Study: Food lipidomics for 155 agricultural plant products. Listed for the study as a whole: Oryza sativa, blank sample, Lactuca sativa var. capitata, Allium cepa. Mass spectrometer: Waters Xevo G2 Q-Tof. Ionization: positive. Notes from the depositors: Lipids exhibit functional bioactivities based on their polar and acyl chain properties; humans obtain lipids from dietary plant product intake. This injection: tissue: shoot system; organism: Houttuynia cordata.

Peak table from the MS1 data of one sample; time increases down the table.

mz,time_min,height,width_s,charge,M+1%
965.862,8.48,6.8e2,8,-,-
980.843,8.48,5.7e2,15,-,-
427.378,8.48,5.7e2,8,-,-
852.802,8.48,4.4e2,14,-,-
979.873,8.48,3.8e2,5,-,-
207.158,8.48,3.0e2,5,-,-
948.792,8.50,2.4e3,6,1,81
810.748,8.50,2.2e3,9,1,66
969.837,8.50,1.1e3,7,-,-
912.812,8.50,9.9e2,14,-,-
838.758,8.50,9.2e2,16,-,-
891.824,8.50,9.1e2,5,-,-
149.930,8.50,9.1e2,35,-,-
762.722,8.50,7.2e2,5,-,-
989.836,8.50,5.3e2,8,-,-
417.380,8.50,5.2e2,8,-,-
997.878,8.50,4.2e2,7,-,-
797.743,8.50,3.6e2,6,-,-
330.336,8.51,1.1e3,4,-,-
1051.902,8.51,5.1e2,6,-,-
403.356,8.51,5.0e2,5,-,-
171.143,8.51,3.7e2,6,-,-
930.834,8.51,3.7e2,8,-,-
933.821,8.51,3.3e2,9,-,-
766.645,8.51,3.2e2,9,-,-
837.776,8.53,1.6e3,11,-,-
892.805,8.53,9.2e2,6,1,43
930.814,8.53,5.7e2,10,-,-
952.815,8.53,5.0e2,5,-,-
376.328,8.53,3.9e2,5,-,-
1062.886,8.54,7.1e2,10,-,-
1023.895,8.54,2.9e2,3,-,-
724.663,8.55,1.9e3,6,-,-
950.823,8.55,1.6e3,6,-,-
879.753,8.55,1.6e3,10,-,-
836.782,8.55,1.5e3,5,-,-
944.831,8.55,1.1e3,8,-,-
990.870,8.55,9.1e2,7,-,-
147.930,8.55,9.0e2,13,-,-
880.743,8.55,8.5e2,9,-,-
962.799,8.55,6.5e2,3,-,-
904.826,8.55,6.4e2,12,-,-
301.214,8.55,3.3e2,13,-,-
1003.813,8.55,3.2e2,12,-,-
935.815,8.55,3.1e2,11,-,-
780.563,8.55,2.7e2,6,-,-
169.132,8.57,9.5e2,36,-,-
171.148,8.57,5.0e2,11,-,-
803.738,8.57,5.0e2,5,-,-
1005.910,8.57,4.2e2,6,-,-
802.752,8.57,3.1e2,10,-,-
834.714,8.59,1.7e3,7,1,73
905.746,8.59,1.2e3,10,-,-
695.636,8.59,1.2e3,7,-,-
914.813,8.59,5.2e2,6,-,-
816.751,8.59,5.0e2,8,-,-
976.854,8.59,4.1e2,10,-,-
947.827,8.59,3.6e2,13,-,-
941.832,8.62,2.3e3,9,-,-
994.861,8.62,2.0e3,9,-,-
753.696,8.62,1.9e3,10,-,-
754.698,8.62,1.7e3,5,1,42
541.461,8.62,8.2e2,23,-,-
664.601,8.62,6.8e2,8,-,-
167.033,8.62,5.9e2,16,-,-
697.617,8.62,4.1e2,11,-,-
836.768,8.64,1.8e3,9,-,-
905.767,8.64,1.1e3,11,-,-
994.889,8.64,8.1e2,11,-,-
996.879,8.64,5.9e2,7,-,-
551.430,8.64,5.3e2,13,-,-
940.835,8.64,4.9e2,5,-,-
271.241,8.66,5.1e2,11,-,-
1076.963,8.66,4.1e2,9,-,-
828.767,8.66,3.6e2,12,-,-
716.519,8.66,2.8e2,11,-,-
746.676,8.68,2.2e3,8,-,-
1391.250,8.68,2.1e3,6,1,73
745.660,8.68,1.7e3,5,-,-
779.730,8.68,1.3e3,6,-,-
190.949,8.68,1.2e3,11,-,-
793.502,8.68,8.2e2,6,-,-
1397.184,8.68,6.3e2,6,-,-
285.254,8.68,6.1e2,8,-,-
191.178,8.70,2.0e3,9,-,-
862.789,8.70,1.6e3,11,1,54
375.320,8.70,1.6e3,10,-,-
217.193,8.70,1.3e3,6,-,-
709.589,8.70,1.2e3,6,1,29
968.867,8.70,9.0e2,9,-,-
883.792,8.70,7.4e2,9,-,-
327.303,8.70,5.2e2,6,-,-
719.650,8.70,3.6e2,6,-,-
279.162,8.70,3.1e2,10,-,-
1042.924,8.70,2.9e2,10,-,-
376.321,8.72,7.5e2,5,-,-
1020.896,8.72,5.6e2,8,-,-
1052.899,8.72,3.2e2,10,-,-
1066.932,8.72,3.1e2,8,-,-
417.365,8.74,7.0e2,10,-,-
